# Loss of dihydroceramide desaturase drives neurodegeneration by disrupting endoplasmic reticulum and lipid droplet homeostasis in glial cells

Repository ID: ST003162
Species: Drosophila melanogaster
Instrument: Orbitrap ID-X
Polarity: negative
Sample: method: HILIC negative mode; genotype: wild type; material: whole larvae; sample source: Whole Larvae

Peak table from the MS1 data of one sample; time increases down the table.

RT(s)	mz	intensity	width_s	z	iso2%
409	85.278	5.9e4	11	-	-
409	91.030	5.2e4	10	-	-
409	87.009	3.0e4	11	-	-
409	115.006	2.9e4	11	-	-
409	76.027	2.7e4	8	-	-
409	921.799	2.3e4	3	-	-
409	645.154	2.1e4	6	-	-
409	201.658	2.0e4	5	-	-
409	473.592	1.8e4	6	-	-
409	202.066	1.9e5	3	-	-
409	377.085	1.4e5	9	-	-
409	903.776	1.3e5	7	-	-
409	173.488	1.2e5	8	-	-
409	180.067	1.1e5	6	-	-
409	202.091	1.1e5	4	-	-
409	202.059	6.6e4	4	-	-
409	705.209	3.5e4	4	-	-
409	129.019	2.8e4	2	-	-
410	202.088	1.4e5	6	-	-
410	726.232	7.4e4	8	1	-
410	85.277	5.9e4	10	-	-
410	379.083	5.1e4	4	-	-
410	744.252	4.1e4	6	-	-
410	133.010	3.8e4	5	-	-
410	164.072	3.7e4	6	-	-
410	167.021	2.9e4	9	-	-
410	885.286	1.4e5	5	2	-
410	368.119	1.3e5	9	1	-
410	75.914	6.6e4	9	-	-
410	116.072	5.8e4	11	-	-
410	103.040	3.9e4	22	-	-
410	76.026	3.6e4	9	-	-
410	92.025	2.8e4	30	-	-
410	76.026	2.2e4	9	-	-
411	89.024	1.6e5	6	-	-
411	732.216	5.3e4	2	-	-
411	112.986	3.1e4	6	-	-
411	157.123	2.1e4	22	-	-
411	202.057	1.6e5	2	-	-
411	344.116	1.0e5	9	-	-
411	71.014	6.7e4	2	-	-
411	179.056	6.6e4	8	-	-
411	719.203	3.4e4	7	-	-
411	229.012	2.5e4	10	-	-
412	387.114	1.0e5	11	-	-
412	133.011	6.9e4	5	-	-
412	173.489	1.2e5	9	-	-
412	99.020	7.0e4	11	-	-
412	135.945	2.1e4	16	-	-
412	202.502	1.4e4	5	-	-
412	114.056	1.4e5	3	-	-
412	74.025	7.0e4	30	-	-
412	91.030	6.1e4	9	-	-
412	141.021	5.5e4	6	-	-
413	130.087	1.0e5	26	-	-
413	76.970	6.2e4	13	-	-
413	201.071	5.5e4	4	-	-
413	924.795	4.1e4	4	-	-
413	202.089	7.7e4	8	-	-
413	71.014	5.7e4	3	-	-
413	825.250	4.0e4	6	-	-
413	341.132	3.7e4	4	-	-
413	753.735	2.3e4	3	-	-
413	904.778	2.0e4	3	-	-
413	113.024	1.6e4	4	-	-
413	74.991	1.6e4	11	-	-
413	430.157	1.5e4	3	-	-
413	144.020	1.3e4	2	-	-
414	133.018	4.9e4	3	-	-
414	159.031	1.9e4	7	-	-
414	202.165	1.7e4	3	-	-
414	256.237	3.4e4	13	-	-
415	114.056	1.4e5	2	-	-
415	824.247	1.1e5	7	-	-
415	133.017	4.5e4	8	-	-
415	782.210	3.1e4	5	-	-
415	203.067	3.4e4	7	-	-
415	202.009	2.7e4	2	-	-
415	225.088	1.3e4	4	-	-
415	202.146	1.2e4	3	-	-
415	179.056	8.9e4	7	-	-
415	101.024	2.8e4	18	-	-
415	108.020	1.4e4	12	-	-
416	147.030	1.5e5	2	-	-
416	341.099	1.1e5	4	-	-
416	136.943	4.2e4	52	-	-
416	686.237	2.9e4	3	-	-
416	145.062	2.8e4	10	-	-
416	129.019	2.6e4	6	-	-
416	125.900	2.1e4	7	-	-
416	130.041	2.0e4	11	-	-
416	441.091	1.7e4	3	-	-
416	114.056	1.8e5	64	1	-
416	141.021	6.5e4	3	-	-
416	334.063	5.9e4	8	1	-
416	98.025	4.4e4	16	-	-
416	743.249	3.6e4	2	-	-
416	154.062	2.1e4	22	-	-
416	664.162	2.1e4	3	-	-
416	150.056	1.3e4	12	-	-
417	245.093	1.2e4	27	-	-
417	202.072	1.1e5	3	-	-
417	622.221	8.0e4	6	1	11
417	363.090	5.1e4	20	1	-
417	964.338	2.3e4	4	-	-
417	275.022	1.4e4	5	-	-
418	279.233	1.4e4	9	-	-
418	128.035	2.0e5	2	-	-
418	91.022	1.4e5	23	-	-
418	322.044	1.1e5	7	-	-
418	141.021	7.4e4	2	-	-
418	99.020	7.0e4	4	-	-
418	97.041	5.3e4	19	-	-
418	71.014	3.2e4	6	-	-
418	157.052	2.4e4	11	-	-
418	676.182	2.3e4	3	-	-
418	178.072	1.5e4	6	-	-
418	976.575	1.3e4	5	-	-
419	121.041	3.4e4	27	-	-
419	148.040	3.4e4	54	-	-
419	114.936	2.3e4	16	-	-
419	202.093	1.7e4	3	-	-
419	664.165	1.5e4	2	-	-
419	202.010	1.4e4	3	-	-
419	90.010	4.1e4	10	-	-
419	141.021	6.0e4	4	1	-
419	824.248	1.6e4	4	-	-
419	976.130	1.5e4	5	-	-
419	483.133	1.3e4	4	-	-
421	111.020	1.8e4	32	-	-
421	258.039	3.2e4	10	-	-
421	503.162	2.2e4	5	-	-
421	976.463	1.6e4	5	-	-
422	78.959	1.2e5	11	-	-
422	99.020	7.2e4	2	-	-
422	112.052	6.4e4	5	-	-
422	83.025	6.0e4	2	-	-
422	97.041	4.2e4	4	-	-
422	76.970	4.2e4	6	-	-
422	123.902	3.9e4	27	-	-
422	71.014	2.1e4	2	-	-
423	128.035	1.9e5	8	-	-
423	133.011	2.1e4	4	-	-
423	87.009	1.6e4	9	-	-
423	90.010	4.2e4	5	-	-
424	128.035	1.6e5	2	-	-
424	601.139	7.8e4	3	-	-
424	98.025	3.9e4	9	-	-
424	89.024	1.4e5	36	-	-
424	929.953	1.4e4	4	-	-
425	91.022	1.1e5	3	-	-
425	141.021	5.9e4	6	-	-
425	134.048	3.3e4	3	-	-
425	130.041	1.7e4	3	-	-
425	115.004	1.5e5	8	-	-
425	768.141	2.4e4	3	1	-
425	100.986	1.6e4	12	-	-
425	189.052	1.3e4	8	-	-
426	346.055	4.0e4	6	1	-
426	146.046	1.4e4	2	-	-
426	601.139	1.3e5	4	1	-
426	421.075	6.5e4	7	1	-
426	91.030	5.2e4	4	-	-
426	768.137	3.0e4	7	1	-
426	202.072	2.2e4	5	-	-
426	167.021	2.1e4	3	-	-
427	341.098	1.8e4	2	-	-
427	130.041	1.7e4	2	-	-
427	133.017	1.5e4	5	-	-
427	686.050	1.5e4	5	-	-
427	112.052	5.9e4	9	-	-
427	76.970	3.0e4	12	-	-
428	128.035	1.6e5	14	-	-
428	519.052	3.1e4	6	1	-
428	261.038	2.7e4	7	-	-
428	119.025	4.4e4	2	-	-
428	174.957	1.2e4	23	-	-
429	161.045	9.2e4	2	-	-
429	93.001	2.9e4	20	-	-
429	103.040	3.5e4	5	-	-
429	159.031	1.7e4	16	-	-
430	96.970	1.9e5	2	-	-
430	683.228	2.5e4	3	-	-
430	341.097	1.3e4	5	-	-
430	130.041	1.6e4	3	-	-
431	78.959	5.1e4	5	-	-
431	130.087	8.0e4	6	-	-
432	145.062	1.5e4	8	-	-
433	91.030	5.2e4	8	-	-
433	74.025	4.8e4	3	-	-
434	141.021	5.8e4	26	-	-
434	90.010	4.2e4	9	1	-
434	116.072	3.5e4	7	-	-
434	130.041	1.6e4	6	-	-
434	114.936	1.3e4	6	-	-
435	96.970	1.5e5	5	-	-
435	92.025	2.4e4	13	-	-
435	116.929	2.0e4	29	-	-
435	111.009	1.6e4	3	-	-
435	763.191	1.4e4	5	-	-
435	119.025	4.3e4	12	-	-
436	97.041	4.7e4	12	1	-
436	98.025	4.0e4	6	-	-
437	129.019	8.0e4	4	-	-
437	259.015	1.2e4	3	-	-
438	74.025	5.0e4	9	-	-
438	98.025	3.7e4	3	-	-
438	85.030	2.8e4	5	-	-
438	166.054	2.5e4	47	-	-
438	93.001	2.5e4	9	1	-
438	130.087	8.4e4	18	-	-
438	199.001	2.8e4	8	-	-
438	147.030	2.2e4	11	-	-
438	157.052	2.1e4	9	-	-
439	445.053	9.3e4	6	1	2
439	519.053	5.7e4	6	1	-
439	91.030	5.4e4	5	-	-
439	549.064	3.8e4	6	1	-
439	101.024	3.2e4	10	-	-
439	130.041	1.6e4	4	-	-
439	162.049	1.2e4	18	-	-
439	129.019	9.4e4	7	-	-
439	112.052	5.3e4	7	-	-
439	85.030	2.7e4	7	-	-
439	274.141	1.8e4	8	-	-
439	763.191	1.7e4	9	-	-
440	103.040	3.8e4	18	-	-
440	88.040	1.7e5	3	-	-
440	111.009	2.6e4	10	-	-
441	526.117	1.9e4	8	-	-
441	91.030	4.9e4	3	-	-
441	116.035	2.3e4	18	-	-
442	112.052	5.5e4	3	-	-
442	179.056	4.2e4	18	1	-
442	526.119	2.6e4	5	1	-
442	763.194	1.8e4	5	1	-
442	159.031	1.7e4	12	-	-
442	156.946	1.3e4	23	-	-
443	260.125	1.6e5	7	1	-
443	157.052	2.2e4	10	-	-
443	319.043	2.1e4	8	-	-
443	172.063	1.4e4	50	-	-
443	282.020	1.4e4	6	-	-
443	288.070	1.4e4	8	-	-
443	421.075	1.3e4	7	-	-
443	128.035	1.5e5	3	-	-
443	565.047	8.0e4	7	1	-
443	97.041	4.4e4	5	-	-
443	116.072	3.5e4	6	-	-
443	101.024	3.1e4	27	-	-
443	221.060	2.9e4	8	-	-
443	770.253	1.4e4	6	1	-
444	112.052	5.5e4	8	-	-
444	74.025	4.8e4	4	-	-
444	770.260	1.5e4	7	1	-
444	533.185	1.3e4	5	-	-
444	112.052	5.5e4	2	-	-
444	98.025	3.6e4	2	1	-
445	96.960	3.6e4	4	-	-
446	93.001	2.8e4	4	1	-
447	96.960	7.0e4	3	-	-
447	116.072	3.1e4	2	-	-
447	117.019	6.3e4	3	-	-
447	154.062	6.2e4	2	-	-
447	146.046	5.7e4	2	-	-
447	91.030	4.9e4	6	-	-
447	78.959	4.7e4	3	-	-
447	115.004	3.4e4	3	-	-
447	214.049	2.7e4	2	-	-
447	181.070	2.6e4	3	-	-
447	401.130	2.0e4	3	-	-
447	134.018	2.0e4	3	-	-
447	131.046	1.8e4	2	-	-
447	127.051	1.7e4	7	-	-
447	130.041	1.5e4	7	-	-
447	384.115	1.5e4	3	-	-
447	306.076	1.4e4	3	-	-
448	167.021	1.3e5	2	-	-
448	123.902	2.9e4	12	-	-
449	217.119	1.1e5	7	1	-
449	134.047	4.8e4	19	-	-
449	235.076	1.9e4	8	-	-
449	180.522	1.2e4	8	2	-
451	271.105	2.5e4	6	1	-
452	289.115	1.7e5	6	1	-
453	116.072	3.0e4	8	-	-
455	96.970	1.8e5	3	-	-
455	130.041	1.4e4	5	-	-
456	91.022	1.5e5	31	-	-
456	74.025	6.2e4	14	-	-
457	955.926	2.3e4	2	-	-
457	160.962	1.6e4	4	-	-
457	99.020	7.9e4	6	-	-
457	91.030	6.5e4	15	-	-
457	135.045	6.1e4	58	-	-
457	96.009	2.0e4	6	-	-
457	87.009	2.0e4	60	-	-
457	125.900	1.6e4	40	-	-
457	181.052	1.4e4	2	-	-
457	120.057	1.3e4	31	-	-
457	503.163	1.8e5	5	1	-
457	255.233	1.4e5	85	-	-
457	356.989	9.9e4	5	-	-
457	112.052	6.9e4	13	-	-
457	779.083	5.0e4	4	-	-
457	956.019	4.1e4	2	-	-
457	521.066	3.6e4	1	-	-
457	112.986	2.9e4	40	-	-
457	763.193	2.8e4	4	-	-
457	956.199	2.1e4	4	-	-
457	179.054	2.0e4	8	-	-
458	202.087	1.5e5	3	-	-
458	283.264	1.3e5	10	1	-
458	147.030	1.3e5	3	-	-
458	130.087	1.2e5	14	-	-
458	141.021	8.3e4	5	-	-
458	83.025	8.1e4	23	-	-
458	119.025	7.2e4	17	-	-
458	227.202	5.9e4	20	-	-
458	103.040	5.9e4	14	-	-
458	281.249	5.6e4	5	-	-
458	955.653	4.7e4	4	-	-
458	121.041	4.6e4	15	-	-
458	123.902	4.5e4	7	-	-
458	113.036	4.4e4	12	-	-
458	118.051	3.6e4	38	-	-
458	129.019	3.3e4	2	-	-
458	76.970	3.2e4	47	-	-
458	154.062	2.5e4	2	-	-
458	114.936	2.5e4	13	-	-
458	143.035	2.5e4	4	-	-
458	124.040	2.2e4	5	-	-
458	100.986	2.2e4	34	-	-
458	173.489	1.7e5	3	-	-
458	199.002	1.5e5	5	-	-
458	780.094	9.9e4	3	-	-
458	203.020	9.7e4	7	-	-
458	202.094	9.7e4	2	-	-
458	202.052	8.6e4	3	-	-
458	202.089	8.2e4	3	-	-
458	98.025	5.7e4	35	-	-
458	116.072	5.3e4	15	-	-
458	92.025	4.9e4	6	-	-
458	425.081	4.5e4	4	-	-
458	955.737	3.5e4	1	-	-
458	317.147	3.3e4	4	-	-
458	130.041	3.3e4	3	-	-
458	138.031	3.3e4	3	-	-
458	111.020	3.2e4	4	-	-
458	82.030	3.2e4	58	-	-
458	143.108	3.1e4	8	-	-
458	666.218	3.0e4	5	-	-
458	98.956	2.9e4	7	-	-
458	132.020	2.8e4	6	-	-
458	542.046	2.1e4	5	-	-
458	421.075	2.0e4	5	-	-
458	168.991	2.0e4	7	-	-
458	602.150	2.0e4	5	-	-
459	202.057	1.6e5	3	-	-
459	202.060	1.5e5	3	-	-
459	202.062	1.2e5	2	-	-
459	202.101	1.1e5	3	-	-
459	202.069	9.5e4	5	-	-
459	201.071	8.0e4	3	-	-
459	955.837	7.8e4	3	-	-
459	157.052	3.1e4	9	-	-
459	121.029	2.4e4	34	-	-
459	201.658	2.2e4	3	-	-
459	253.218	2.1e4	3	-	-
459	106.041	1.7e4	10	-	-
459	123.056	1.7e4	4	-	-
459	125.899	1.6e4	5	-	-
459	202.067	1.4e5	4	-	-
459	225.186	4.7e4	7	-	-
459	956.109	2.4e4	7	-	-
459	138.980	1.9e4	6	-	-
460	781.104	2.0e5	3	-	-
460	764.203	4.7e4	3	-	-
460	107.025	2.5e4	49	-	-
460	74.991	2.0e4	2	-	-
460	109.041	1.9e4	6	-	-
460	91.022	1.6e5	8	-	-
460	90.010	5.4e4	46	-	-
460	358.000	4.8e4	5	-	-
460	259.032	2.5e4	6	-	-
460	260.042	7.1e4	8	-	-
460	926.253	2.5e4	4	-	-
460	912.126	2.3e4	4	-	-
461	782.113	1.8e5	3	1	-
461	523.079	7.2e4	7	1	-
461	130.014	6.0e4	4	-	-
461	102.056	1.7e4	68	-	-
461	142.041	1.3e4	15	-	-
462	173.490	2.7e4	5	-	-
462	912.635	2.2e4	7	-	-
462	134.061	1.7e4	26	-	-
462	955.744	1.4e4	4	-	-
462	163.040	3.9e4	7	-	-
463	282.015	9.5e4	14	-	-
463	358.009	1.3e4	5	-	-
